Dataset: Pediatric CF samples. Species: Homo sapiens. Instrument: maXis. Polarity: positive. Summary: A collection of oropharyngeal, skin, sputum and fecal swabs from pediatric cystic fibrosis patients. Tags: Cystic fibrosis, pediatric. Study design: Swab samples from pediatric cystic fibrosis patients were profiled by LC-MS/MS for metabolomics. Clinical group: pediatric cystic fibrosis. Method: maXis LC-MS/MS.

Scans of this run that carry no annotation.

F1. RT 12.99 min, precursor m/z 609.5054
n|m/z|Relative intensity
1|609.5089|100
2|607.5562|4
3|607.4790|6
4|606.4384|3
5|505.3382|4
6|354.3981|4
7|337.1098|9
8|283.2620|5
9|173.1379|4
10|93.0715|3

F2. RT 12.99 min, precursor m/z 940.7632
n|m/z|Relative intensity
1|940.7691|51
2|938.7418|6
3|938.6901|7
4|937.7341|8
5|415.3344|5
6|323.2391|5
7|284.2677|30
8|283.2611|100
9|283.2034|7
10|226.9508|8

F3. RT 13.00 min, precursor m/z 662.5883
n|m/z|Relative intensity
1|607.3889|11
2|563.3749|12
3|447.2884|11
4|380.7550|11
5|331.2455|10
6|311.2941|19
7|284.2605|23
8|283.2622|100
9|255.2315|22
10|226.9512|16

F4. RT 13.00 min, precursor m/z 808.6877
n|m/z|Relative intensity
1|806.6702|19
2|806.6162|22
3|805.6490|23
4|523.3820|11
5|443.2784|13
6|309.2826|12
7|283.2611|100
8|231.1676|11
9|158.9635|16
10|147.1042|12

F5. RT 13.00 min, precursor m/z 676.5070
n|m/z|Relative intensity
1|366.1403|11
2|365.1344|100
3|338.1003|6
4|337.1048|45

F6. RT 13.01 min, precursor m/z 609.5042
n|m/z|Relative intensity
1|609.5033|100
2|607.4886|15
3|337.1075|11
4|283.2568|8
5|267.1533|9
6|255.2305|10
7|226.9475|5
8|167.0076|6
9|95.0874|5
10|90.9770|5

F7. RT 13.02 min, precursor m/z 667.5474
n|m/z|Relative intensity
1|667.5482|100
2|665.5900|18
3|601.4140|14
4|554.3840|15
5|438.2759|13
6|410.2550|15
7|401.2990|12
8|365.1337|18
9|226.9509|13
10|158.9615|14

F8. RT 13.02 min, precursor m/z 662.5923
n|m/z|Relative intensity
1|660.5447|15
2|659.5106|11
3|607.3843|8
4|545.3823|9
5|376.2557|11
6|284.2672|20
7|283.2609|100
8|269.2424|11
9|255.2341|11
10|226.9481|12

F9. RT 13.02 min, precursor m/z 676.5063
n|m/z|Relative intensity
1|505.3414|3
2|366.1387|11
3|365.1346|100
4|337.1038|44
5|175.1325|4

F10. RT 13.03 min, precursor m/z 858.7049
n|m/z|Relative intensity
1|856.7248|70
2|855.7083|65
3|855.6586|56
4|855.6084|100
5|679.4642|58
6|509.4337|54
7|425.3756|53
8|173.1355|56
9|157.1231|47
10|117.0915|62

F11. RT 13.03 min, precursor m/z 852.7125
n|m/z|Relative intensity
1|852.7083|22
2|850.7289|5
3|849.6954|7
4|565.4252|4
5|337.1021|5
6|327.2842|7
7|284.2667|29
8|283.2617|100
9|177.1125|6
10|133.0872|4

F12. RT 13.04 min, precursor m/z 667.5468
n|m/z|Relative intensity
1|667.5471|100
2|665.5663|15
3|554.3756|6
4|423.3688|9
5|365.1300|7
6|325.2064|6
7|285.2652|10
8|226.9535|18
9|179.1018|7
10|125.0972|7
